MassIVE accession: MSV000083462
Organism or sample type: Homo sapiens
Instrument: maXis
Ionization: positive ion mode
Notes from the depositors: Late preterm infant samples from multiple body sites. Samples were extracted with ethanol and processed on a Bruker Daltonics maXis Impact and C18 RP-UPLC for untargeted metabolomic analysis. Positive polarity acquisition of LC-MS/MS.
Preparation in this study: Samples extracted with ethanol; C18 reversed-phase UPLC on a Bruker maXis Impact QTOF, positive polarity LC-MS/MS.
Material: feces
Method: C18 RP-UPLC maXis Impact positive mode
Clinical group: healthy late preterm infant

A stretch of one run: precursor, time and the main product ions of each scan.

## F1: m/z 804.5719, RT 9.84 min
#mz|height (%)
99.0806|32.64
108.0860|18.35
115.0760|35.33
117.0915|100.00
157.1052|26.56
157.1229|42.97
175.1329|79.35
186.1233|28.12
233.1747|43.29
291.2177|17.71
313.1983|20.76
331.2085|20.85
389.2508|60.30
445.2770|17.88
447.2928|71.44
448.2942|15.21
505.3335|65.72
506.3393|19.49
563.3747|63.04
564.3815|16.94
621.4174|55.13
622.4210|18.90
679.4586|43.73
680.4617|15.91
737.4999|36.45
738.5074|15.52
795.5422|28.27
796.5469|12.92

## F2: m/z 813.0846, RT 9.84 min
#mz|height (%)
99.0810|22.53
115.0758|32.86
117.0914|100.00
157.1039|52.93
157.1224|36.21
175.1334|69.29
186.1237|58.15
215.1455|32.93
233.1746|53.56
291.2162|22.74
313.1984|26.73
331.2147|23.57
389.2513|83.50
447.2916|82.28
448.2951|21.22
503.3191|22.63
505.3347|93.46
506.3385|28.54
563.3768|87.40
564.3785|23.82
621.4168|87.89
622.4202|32.89
634.5754|20.94
679.4591|75.15
680.4639|27.39
737.5020|59.81
738.5059|25.07
795.5415|40.72

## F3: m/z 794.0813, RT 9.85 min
#mz|height (%)
87.0450|27.98
99.0808|26.73
100.0854|6.56
101.0963|8.08
108.0867|100.00
115.0757|54.25
117.0912|98.49
118.0948|6.79
137.1066|26.78
157.1231|49.19
158.1273|6.82
159.1377|7.18
166.1278|19.43
173.1187|7.22
175.1338|94.87
176.1351|7.12
195.1516|5.86
204.1537|5.13
231.1572|5.40
233.1751|34.96
234.1812|7.25
264.2723|8.74
291.2167|13.21
309.2298|6.95
367.2652|10.30
425.3104|8.48
483.3526|5.89
792.5301|5.66

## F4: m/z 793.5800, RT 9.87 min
#mz|height (%)
59.0522|5.56
79.0669|7.18
87.0447|35.25
97.0650|5.69
99.0811|29.74
101.0966|13.27
108.0869|73.83
115.0761|48.61
117.0914|100.00
118.0925|4.24
137.1069|39.77
157.1233|45.65
158.1244|8.07
159.1371|6.54
166.1284|24.57
173.1187|8.61
175.1326|84.42
176.1345|7.31
195.1508|6.09
233.1752|38.01
234.1803|7.04
251.1858|5.24
264.2705|4.58
291.2176|13.48
309.2261|8.61
367.2682|12.93
425.3076|8.45
483.3509|4.45

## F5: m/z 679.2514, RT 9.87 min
#mz|height (%)
184.0740|5.43
337.1051|51.86
338.1085|9.66
365.1360|100.00
366.1405|21.73

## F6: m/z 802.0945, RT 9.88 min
#mz|height (%)
99.0804|31.71
108.0868|19.73
115.0764|43.12
117.0910|100.00
157.1040|34.81
157.1225|47.56
175.1337|83.64
186.1251|28.91
233.1757|44.14
313.1975|23.00
331.2095|30.47
387.2326|17.96
389.2516|71.19
445.2759|20.25
447.2927|83.64
448.2975|19.35
503.3194|19.73
505.3351|75.73
563.3749|69.78
564.3818|21.67
621.4192|59.96
622.4211|19.14
679.4604|53.08
680.4615|18.88
737.5020|42.82
738.5026|19.10
795.5446|29.17
800.5389|26.93

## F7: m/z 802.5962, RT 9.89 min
#mz|height (%)
99.0814|31.67
115.0760|57.62
117.0914|100.00
157.1053|35.67
157.1226|46.63
175.1328|72.46
186.1243|28.32
233.1756|50.00
313.1988|29.08
331.2101|25.63
387.2365|19.49
389.2498|66.41
445.2771|21.64
447.2914|78.47
448.2959|20.13
503.3214|22.13
505.3350|83.94
506.3396|22.00
561.3629|20.96
563.3779|62.94
621.4182|71.88
622.4205|17.49
679.4599|61.08
737.4996|47.22
738.5072|18.85
795.5452|32.06
800.5388|50.29
801.0420|52.15

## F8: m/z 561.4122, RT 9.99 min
#mz|height (%)
262.2556|0.89
264.2718|1.89
275.1249|4.27
276.1332|1.00
277.1389|1.19
282.2816|1.44
310.3048|1.41
337.1060|1.14
389.2533|1.00
559.4073|3.48
561.4132|100.00

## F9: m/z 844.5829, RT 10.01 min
#mz|height (%)
99.0816|1.93
117.0919|7.22
157.1047|3.12
157.1241|4.08
175.1337|6.52
186.1242|3.71
215.1449|3.02
233.1743|2.93
313.2024|1.44
331.2090|3.01
371.2414|1.59
389.2513|5.79
390.2566|1.78
447.2946|8.48
448.3007|1.91
505.3362|6.46
506.3388|2.04
563.3761|7.68
564.3821|2.36
621.4153|5.82
622.4222|2.82
679.4610|5.69
680.4686|2.81
737.4980|4.49
738.5074|2.16
795.5416|4.31
796.5493|2.37
844.5839|100.00

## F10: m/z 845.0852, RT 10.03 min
#mz|height (%)
99.0810|2.07
115.0755|1.92
117.0912|4.28
157.1045|4.03
157.1221|2.87
175.1344|5.14
186.1239|4.16
215.1461|2.55
233.1766|2.95
244.1656|1.52
331.2086|2.40
389.2522|5.62
447.2932|7.98
448.2948|1.60
505.3348|6.74
506.3378|2.10
563.3798|8.58
564.3767|2.79
621.4172|7.04
622.4181|2.50
679.4597|5.96
680.4695|2.66
737.5045|6.22
738.5056|2.38
795.5450|3.86
796.5508|1.69
843.5758|9.51
845.0858|100.00

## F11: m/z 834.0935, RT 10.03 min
#mz|height (%)
81.0322|20.84
99.0806|32.35
108.0866|26.05
115.0760|59.62
117.0916|98.73
137.1075|22.11
157.1060|38.33
157.1228|67.09
175.1336|100.00
186.1243|47.95
233.1736|67.92
291.2182|21.29
313.1996|22.53
331.2099|27.37
389.2523|64.79
447.2920|99.90
503.3212|21.68
505.3364|81.25
506.3401|22.75
563.3768|68.85
564.3788|22.72
621.4174|80.81
622.4232|23.82
679.4573|65.62
680.4622|23.74
737.5024|58.40
738.5045|18.66
795.5417|36.01

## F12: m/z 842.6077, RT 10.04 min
#mz|height (%)
99.0816|27.32
115.0752|20.18
117.0916|100.00
157.1047|37.48
157.1223|46.63
175.1334|83.40
186.1255|45.65
215.1466|21.94
233.1751|40.26
244.1686|19.79
291.2157|18.25
313.2013|20.30
331.2105|22.07
389.2519|57.13
447.2932|86.38
448.2971|19.65
505.3356|84.57
506.3380|18.74
563.3771|81.98
564.3818|25.20
621.4194|79.00
622.4258|24.51
679.4592|60.64
680.4613|20.24
737.5016|66.80
738.5067|21.68
795.5449|35.18
796.5465|17.86

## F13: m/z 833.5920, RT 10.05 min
#mz|height (%)
99.0805|26.15
108.0871|20.80
115.0755|52.34
117.0916|100.00
157.1050|31.01
157.1221|48.27
175.1336|84.86
186.1248|24.73
233.1746|52.59
291.2174|18.36
313.1980|19.17
331.2120|24.56
389.2504|54.64
445.2782|17.58
447.2929|72.56
448.2993|18.38
505.3348|69.09
506.3386|17.00
563.3780|69.04
564.3792|19.56
621.4191|56.54
622.4191|17.46
679.4605|47.41
680.4625|24.99
737.5042|46.14
738.5067|17.64
795.5454|27.78
796.5519|16.36

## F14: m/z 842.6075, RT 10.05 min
#mz|height (%)
99.0814|32.62
115.0759|33.76
117.0915|83.98
157.1048|41.14
157.1214|47.39
175.1340|72.22
186.1245|52.29
215.1460|21.08
233.1752|46.78
244.1650|18.86
291.2173|24.43
313.1985|21.78
331.2097|26.39
389.2506|64.94
447.2937|92.09
448.2955|18.84
505.3345|100.00
506.3383|23.12
563.3756|80.52
564.3821|25.88
621.4185|74.41
622.4250|26.59
679.4611|74.12
680.4686|25.78
737.4990|61.43
738.5049|24.67
795.5449|42.90
796.5460|21.42

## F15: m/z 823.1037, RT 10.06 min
#mz|height (%)
59.0541|6.52
79.0654|5.81
87.0447|28.05
97.0669|4.75
99.0813|27.69
101.0964|9.61
108.0865|66.94
115.0758|50.93
117.0915|100.00
118.0945|9.06
137.1075|34.08
157.1232|39.18
159.1382|9.52
166.1273|19.48
173.1174|4.88
175.1331|93.65
176.1354|9.00
195.1497|8.57
204.1553|7.07
233.1743|41.48
234.1783|5.92
251.1848|4.53
291.2166|12.52
309.2273|9.82
349.2581|8.32
367.2684|16.39
425.3145|10.28
426.3143|4.34

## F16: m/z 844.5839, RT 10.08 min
#mz|height (%)
99.0810|2.17
115.0760|1.98
117.0917|5.89
157.1041|3.67
157.1224|2.74
175.1331|4.87
186.1245|4.20
215.1459|2.61
233.1736|2.76
244.1673|1.69
273.1868|1.48
313.1993|1.59
331.2108|2.18
389.2520|6.24
447.2934|7.02
448.2966|1.90
505.3347|8.09
506.3403|2.23
563.3763|7.79
564.3795|1.84
621.4195|7.01
622.4229|2.81
679.4612|6.15
680.4651|2.21
737.5035|4.92
738.5045|2.06
795.5444|3.94
844.5837|100.00

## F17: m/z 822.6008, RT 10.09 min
#mz|height (%)
59.0521|5.83
87.0452|36.28
99.0808|29.91
101.0975|10.74
108.0861|70.61
115.0757|53.32
117.0915|90.62
118.0954|5.16
137.1076|40.65
157.1229|43.73
158.1266|6.28
159.1385|10.29
166.1278|16.39
175.1333|100.00
176.1348|9.77
195.1480|7.95
204.1548|9.82
215.1668|5.78
231.1593|4.71
233.1759|49.98
234.1786|6.43
291.2161|9.28
292.2200|5.03
309.2288|14.22
349.2553|5.73
367.2684|14.82
425.3124|11.65
483.3507|4.61

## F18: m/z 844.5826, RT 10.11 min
#mz|height (%)
99.0811|2.47
115.0758|1.98
117.0920|5.63
157.1055|3.65
157.1206|2.60
175.1337|4.86
186.1250|4.39
215.1464|2.21
233.1751|2.58
244.1666|2.40
313.1984|1.40
331.2113|2.01
389.2501|5.27
447.2926|6.29
448.2979|1.97
505.3348|7.35
506.3383|1.74
563.3773|8.03
564.3798|2.34
621.4168|7.06
622.4207|2.27
679.4600|6.22
680.4678|2.29
737.5021|4.92
738.5047|2.14
795.5442|3.79
796.5503|1.77
844.5840|100.00

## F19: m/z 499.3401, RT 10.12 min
#mz|height (%)
215.1060|6.71
496.4084|6.19
497.4109|9.57
499.3377|100.00

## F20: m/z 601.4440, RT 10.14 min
#mz|height (%)
317.1717|77.98
318.1761|14.49
411.3627|100.00
412.3654|26.42
413.3727|4.36
601.4457|22.84

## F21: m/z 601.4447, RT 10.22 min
#mz|height (%)
315.1575|4.17
317.1725|100.00
318.1750|19.37
319.1858|10.85
411.3626|8.61
599.4285|4.47
601.4444|38.67

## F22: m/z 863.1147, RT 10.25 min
#mz|height (%)
99.0806|26.27
108.0870|18.57
115.0758|37.65
117.0914|100.00
157.1216|35.67
175.1335|86.08
186.1237|43.70
233.1748|55.22
291.2173|20.02
331.2083|19.40
389.2501|47.09
390.2552|13.92
447.2932|57.23
448.2964|13.53
503.3191|13.60
505.3378|49.32
561.3645|17.42
563.3782|43.14
564.3818|13.60
619.4056|14.56
621.4190|56.59
622.4234|21.68
677.4468|13.37
679.4602|38.62
680.4614|17.60
737.5041|36.30
795.5439|34.86
853.5858|27.91

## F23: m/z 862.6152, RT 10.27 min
#mz|height (%)
87.0448|17.58
99.0806|25.20
108.0875|18.77
115.0760|43.16
117.0913|100.00
157.1038|41.48
157.1228|51.46
175.1333|87.65
186.1247|29.71
215.1458|16.98
233.1756|59.28
291.2150|20.65
331.2097|18.75
389.2515|55.57
447.2936|52.59
448.2955|18.19
505.3347|54.93
563.3765|55.03
619.4055|16.80
621.4166|47.85
622.4224|21.19
679.4599|44.31
737.5062|43.12
738.5067|17.24
795.5457|32.08
796.5438|16.44
853.5851|28.03
859.0831|19.35

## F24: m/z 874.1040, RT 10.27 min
#mz|height (%)
99.0811|2.23
117.0916|6.42
157.1051|3.97
157.1215|3.71
175.1341|5.13
186.1239|5.38
215.1457|2.74
233.1753|3.09
244.1673|2.53
273.1895|2.01
389.2505|7.22
447.2930|7.70
448.2970|2.11
505.3362|7.45
506.3382|2.55
563.3782|8.41
564.3835|2.90
621.4198|8.52
622.4207|2.98
679.4596|7.93
680.4647|3.03
737.5034|6.99
738.5071|2.74
795.5426|4.62
853.5864|3.53
854.5957|1.91
872.5976|10.12
874.1066|100.00

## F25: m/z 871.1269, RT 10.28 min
#mz|height (%)
99.0809|33.57
115.0763|37.23
117.0913|98.97
157.1056|47.41
157.1219|60.89
175.1339|100.00
186.1250|56.40
215.1459|31.88
233.1751|61.43
291.2166|22.73
331.2065|23.88
389.2504|70.85
447.2925|90.43
448.2968|21.70
505.3357|91.36
506.3354|25.66
561.3579|23.12
563.3790|99.56
564.3781|30.05
621.4182|87.40
622.4200|29.52
679.4611|77.39
680.4628|27.15
737.5002|70.75
738.5034|31.57
795.5421|47.17
796.5522|20.63
853.5847|38.55

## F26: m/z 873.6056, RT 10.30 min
#mz|height (%)
99.0811|3.28
117.0913|7.67
157.1040|3.97
157.1223|4.56
175.1335|5.11
186.1243|6.54
215.1470|3.38
233.1751|4.07
244.1676|2.21
273.1879|2.68
313.1982|2.44
331.2153|2.25
389.2509|7.10
447.2936|9.05
448.2959|2.10
505.3362|8.16
563.3753|7.79
564.3837|2.63
621.4186|8.78
622.4200|3.36
679.4611|7.18
680.4642|3.36
737.5051|6.96
738.5078|2.48
795.5422|5.31
796.5469|2.42
853.5880|3.53
873.6052|100.00

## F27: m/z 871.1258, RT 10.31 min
#mz|height (%)
99.0819|46.04
115.0758|25.66
117.0913|93.41
157.1048|47.44
157.1213|48.93
175.1341|88.62
186.1245|59.33
215.1476|35.33
233.1749|59.47
244.1656|27.22
273.1867|23.79
331.2107|24.96
389.2522|64.99
447.2928|93.21
448.2971|24.58
505.3347|76.32
506.3397|28.54
563.3757|74.46
564.3779|25.07
621.4208|100.00
622.4219|36.50
679.4603|90.67
680.4641|34.33
737.5027|75.63
738.5058|37.94
795.5430|55.08
796.5455|26.59
853.5862|43.19

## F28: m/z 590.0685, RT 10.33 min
#mz|height (%)
174.0726|17.74
175.0711|5.73
175.1317|5.33
191.0203|4.12
203.0939|10.58
204.0921|5.62
207.0170|3.98
232.1134|15.59
233.1101|5.35
247.0490|5.47
249.0644|10.29
251.0619|5.18
261.1361|8.24
283.2618|5.83
290.1536|3.95
305.0913|4.03
305.1703|12.52
306.1785|5.54
307.1069|6.89
313.1999|4.94
365.1393|4.46
371.2411|4.55
447.2954|10.46
505.3372|7.45
539.2726|6.58
563.3788|7.98
587.4208|8.31
590.0671|100.00

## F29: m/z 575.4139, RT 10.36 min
#mz|height (%)
79.0664|7.93
87.0453|12.81
97.0637|5.16
99.0827|4.35
108.0845|9.19
115.0745|9.06
117.0900|16.35
157.1205|4.06
175.1331|9.11
261.1471|100.00
262.1503|18.74
337.1022|8.09
389.2529|10.77
412.3661|4.80
447.2935|9.72
505.3401|9.88
563.3768|8.13
573.1744|4.10
573.3879|7.89
573.4483|79.49
575.4182|42.68

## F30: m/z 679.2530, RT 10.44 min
#mz|height (%)
262.2523|6.63
280.2632|9.86
298.2769|6.17
337.1049|57.76
338.1098|10.82
365.1365|100.00
366.1397|23.30
664.6243|10.11
677.5320|4.89

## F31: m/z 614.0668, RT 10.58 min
#mz|height (%)
155.0807|15.34
174.0730|40.11
175.0701|20.12
203.0941|15.34
204.0884|19.13
207.0170|10.47
209.0320|29.00
211.0275|11.40
232.1116|16.10
247.0477|20.41
249.0636|41.41
251.0600|11.10
261.1322|14.94
307.1038|25.24
329.2084|12.09
347.1382|16.63
363.1306|10.52
389.2556|10.70
423.1872|16.86
447.2945|20.87
481.2327|16.98
505.3320|22.09
539.2684|16.46
541.2656|10.47
563.3727|22.85
597.3152|15.06
611.4873|100.00
612.4897|36.45

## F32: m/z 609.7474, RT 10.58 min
#mz|height (%)
117.0912|9.27
154.0565|6.62
155.0771|7.98
174.0724|29.91
175.0705|14.82
203.0932|22.92
204.0897|9.27
209.0316|7.22
227.1982|19.24
232.1132|6.69
233.1103|6.84
247.0472|14.60
249.0633|15.28
251.0564|9.08
261.1384|8.06
264.2695|10.68
278.2852|12.81
305.0882|7.07
307.1026|6.50
365.1412|11.63
389.2495|9.35
447.2884|7.07
467.3102|7.22
481.2358|9.42
505.3354|14.14
563.3746|10.75
607.5268|17.75
609.7496|100.00

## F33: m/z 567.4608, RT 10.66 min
#mz|height (%)
282.2763|1.94
307.2675|4.09
309.3164|1.78
310.3117|3.95
327.3381|1.90
567.4603|100.00

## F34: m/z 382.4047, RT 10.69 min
#mz|height (%)
81.0702|3.12
83.0864|3.91
88.0773|4.20
97.1024|2.86
102.0912|3.88
161.1385|2.63
382.4051|100.00

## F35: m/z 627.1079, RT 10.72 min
#mz|height (%)
99.0825|19.79
117.0920|40.43
174.0726|42.72
175.1341|45.97
203.0942|29.35
232.1132|47.27
233.1754|19.79
249.0645|27.49
261.1343|50.29
317.1714|100.00
318.1779|22.88
331.2125|21.58
365.1426|20.94
371.2423|19.79
380.2476|26.68
389.2509|48.56
409.2690|25.02
438.2941|27.71
447.2932|68.51
448.2973|18.57
467.3082|27.76
496.3354|21.08
505.3386|48.49
563.3781|27.05
564.3796|23.17
621.4174|43.53
624.0417|57.91
625.5042|99.95

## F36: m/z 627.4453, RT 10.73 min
#mz|height (%)
117.0922|32.13
155.0790|39.55
157.1038|23.90
157.1226|19.78
174.0720|63.33
203.0939|76.86
232.1135|62.35
249.0610|22.79
261.1366|45.07
307.1036|26.68
313.1999|32.79
317.1711|53.47
331.2074|20.14
380.2478|30.59
389.2503|55.08
409.2683|38.82
438.2834|39.77
438.7941|20.00
447.2917|59.28
467.3116|36.99
496.3284|33.23
505.3361|44.19
525.3539|28.98
563.3766|60.30
621.4157|67.33
622.4238|22.20
624.0364|48.97
625.5019|100.00

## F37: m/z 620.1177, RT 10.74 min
#mz|height (%)
117.0915|17.21
157.1039|8.22
175.1348|12.50
227.2015|14.56
262.2521|8.64
351.2267|11.30
351.9593|8.48
380.2457|11.88
389.2523|21.18
393.9699|13.73
409.2711|12.83
409.7700|11.08
413.9761|12.32
415.9683|13.89
438.2908|14.21
438.7898|12.59
447.2931|25.22
455.9898|22.12
467.3079|10.57
475.9937|20.47
477.9903|28.64
496.3318|12.72
505.3358|21.94
525.3531|8.09
540.0060|100.00
541.0082|8.09
558.0182|30.96
563.3744|15.00

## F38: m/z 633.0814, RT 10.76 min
#mz|height (%)
155.0804|23.40
174.0731|55.81
203.0930|75.24
204.0911|20.08
209.0307|20.61
232.1144|48.63
233.1115|18.79
247.0486|27.10
249.0650|39.60
251.0605|19.71
261.1354|36.43
307.1026|34.40
319.1872|44.58
365.1448|27.51
389.2498|20.61
423.1888|21.17
447.2924|24.08
474.3077|19.09
481.2309|23.88
505.3359|30.20
539.2710|28.91
563.3807|28.59
586.4418|21.79
597.3090|26.56
621.4207|34.94
629.4312|86.33
629.7651|100.00
630.0995|39.38

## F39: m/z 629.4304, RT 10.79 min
#mz|height (%)
115.0759|7.01
117.0915|9.00
155.0792|8.47
174.0719|16.31
175.0684|8.27
203.0916|12.23
204.0923|9.28
232.1152|14.91
233.1746|6.83
247.0474|8.55
249.0625|8.31
307.1045|8.33
319.1884|17.95
351.2252|7.52
365.1477|9.10
389.2490|12.12
409.2704|11.22
438.2881|9.02
438.7911|6.87
447.2930|18.93
467.3061|7.68
496.3307|7.68
505.3327|16.61
506.3401|7.13
539.2736|7.66
563.3782|13.88
621.4208|18.99
629.4302|100.00

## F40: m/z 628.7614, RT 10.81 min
#mz|height (%)
117.0907|9.83
155.0779|6.07
157.1221|4.72
174.0727|9.68
175.0686|5.35
175.1344|6.76
203.0936|9.65
232.1144|15.02
247.0488|5.85
249.0629|6.98
307.1046|8.36
313.1955|4.43
319.1886|17.80
365.1459|4.98
380.2450|6.47
389.2525|8.17
409.2699|5.08
438.2891|6.22
447.2930|8.40
467.3082|4.37
481.2344|4.90
505.3320|10.35
506.3403|6.00
563.3784|11.74
621.4211|12.83
625.5033|9.16
626.5068|5.86
628.7627|100.00

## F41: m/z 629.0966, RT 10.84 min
#mz|height (%)
117.0908|4.71
174.0728|9.70
175.0693|4.20
175.1338|4.24
186.1248|3.76
203.0938|3.62
204.0911|3.62
232.1173|6.53
233.1173|4.20
249.0605|6.32
261.1362|4.29
264.2709|3.68
313.1993|4.29
319.1895|10.52
342.2185|3.96
351.2291|3.68
380.2472|4.06
389.2509|9.75
409.7732|4.25
438.2884|5.27
447.2926|9.09
467.3093|4.69
505.3370|9.84
563.3815|8.63
621.4158|9.00
625.4948|5.39
626.5040|6.22
629.0978|100.00

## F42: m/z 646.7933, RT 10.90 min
#mz|height (%)
117.0921|50.65
157.1044|16.11
174.0720|34.43
175.1318|18.12
232.1162|30.71
233.1739|20.23
261.1362|22.66
290.1605|20.95
313.1975|17.91
331.2070|23.36
337.1056|100.00
371.2383|19.33
380.2475|38.15
380.7522|15.61
389.2512|41.97
409.2629|41.78
438.2858|39.87
438.7942|17.82
447.2962|48.03
448.2983|16.31
467.3082|36.75
467.8090|26.08
496.3336|35.05
505.3315|40.98
525.3502|23.56
563.3746|33.22
621.4181|42.89
622.4210|20.84

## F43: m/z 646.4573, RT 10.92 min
#mz|height (%)
99.0809|31.62
117.0917|46.29
157.1243|36.42
175.1328|74.41
186.1252|45.48
203.0948|47.35
232.1145|44.56
261.1343|39.63
313.1964|37.08
317.1736|32.54
337.1045|86.40
351.2277|44.26
371.2383|35.35
380.2481|58.16
389.2565|59.08
409.2648|54.41
438.2882|58.27
438.7946|43.20
447.2936|100.00
448.2954|32.28
467.3131|48.82
496.3354|44.41
505.3336|71.76
506.3425|32.41
563.3782|78.46
621.4183|76.99
622.4226|35.75
643.4839|37.48

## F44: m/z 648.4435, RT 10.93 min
#mz|height (%)
115.0765|4.36
117.0913|7.65
155.0803|3.46
174.0714|4.77
175.1320|5.97
186.1254|4.23
203.0941|5.01
232.1140|3.50
249.0628|4.53
307.1071|3.48
313.1969|3.51
337.1035|27.08
338.1115|4.47
380.2483|4.85
389.2494|8.92
409.2713|6.75
438.2877|7.70
447.2939|11.79
467.3083|5.55
467.8104|4.33
496.3300|5.05
505.3351|9.06
563.3792|10.21
621.4187|12.43
622.4179|3.48
645.5051|11.98
646.5140|4.03
648.4442|100.00

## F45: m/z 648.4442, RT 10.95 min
#mz|height (%)
87.0442|3.19
117.0915|6.13
174.0722|4.48
175.1331|4.28
186.1261|3.34
203.0936|4.98
232.1136|4.28
307.1052|3.92
331.2099|4.10
337.1042|18.51
351.2263|4.75
380.2464|7.04
389.2520|8.88
409.2673|6.04
438.2875|8.46
447.2916|11.08
467.3101|6.90
467.8094|3.76
505.3345|9.71
506.3393|4.21
525.3525|3.61
539.2753|3.25
563.3770|9.77
564.3806|3.73
621.4199|10.14
622.4178|3.82
645.5024|5.47
648.4438|100.00

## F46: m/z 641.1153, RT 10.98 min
#mz|height (%)
81.0326|18.43
115.0759|33.35
117.0915|59.28
157.1047|26.95
157.1244|23.77
175.1339|48.07
186.1258|21.34
233.1738|30.18
313.2024|20.86
351.2279|20.67
371.2451|33.35
380.2477|49.37
380.7521|18.84
389.2516|70.31
409.2676|54.00
409.7702|27.08
438.2873|73.58
447.2933|100.00
448.2966|18.70
467.3122|63.09
467.8138|22.28
496.3345|39.43
496.8295|25.59
505.3353|51.86
525.3530|18.37
563.3787|48.83
564.3796|19.65
621.4174|49.15

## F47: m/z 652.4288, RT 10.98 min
#mz|height (%)
155.0813|16.00
174.0723|33.52
203.0942|43.63
204.0904|18.10
209.0326|21.35
232.1152|40.80
247.0483|12.57
249.0598|26.29
251.0581|13.99
261.1369|14.64
307.1049|27.29
337.1045|99.07
338.1056|16.27
365.1491|17.55
423.1880|17.88
425.1858|14.59
447.2947|24.73
481.2291|20.98
505.3353|20.17
539.2686|20.53
541.2650|12.21
563.3790|28.96
597.3104|20.90
621.4231|31.59
648.4471|14.54
648.7781|100.00
649.1110|98.88
649.4496|44.17

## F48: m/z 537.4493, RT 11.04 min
#mz|height (%)
109.1017|2.65
226.8946|3.19
252.2675|2.62
264.2676|13.84
265.2708|2.46
280.8708|4.88
282.2808|9.03
299.3108|3.22
309.8094|3.03
318.7908|9.67
319.7984|4.15
336.8028|16.41
337.8051|5.81
343.8147|3.45
354.8130|8.94
363.7853|5.52
381.7992|20.23
408.7864|4.31
415.8098|4.91
426.7979|18.51
427.7996|3.09
444.8081|5.84
453.7888|3.00
471.7928|7.24
489.8100|8.87
490.8132|2.74
535.4001|3.83
537.4504|100.00

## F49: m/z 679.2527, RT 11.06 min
#mz|height (%)
337.1057|48.10
338.1077|10.94
365.1367|100.00
366.1400|21.40

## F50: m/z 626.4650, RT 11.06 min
#mz|height (%)
87.0450|8.22
99.0809|5.63
115.0753|5.70
117.0913|5.77
175.1330|8.64
411.3633|6.89
541.0107|8.12
622.0316|6.12
623.0325|100.00
623.5074|6.26
624.0344|23.51

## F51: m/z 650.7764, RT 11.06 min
#mz|height (%)
174.0727|8.60
203.0928|4.94
232.1163|6.16
249.0619|5.30
307.1041|4.61
337.1050|22.38
338.1075|4.33
365.1451|4.36
423.1916|4.40
563.3787|4.69
621.4173|6.13
648.1087|95.02
648.4440|100.00
648.7776|62.65
649.1121|25.88
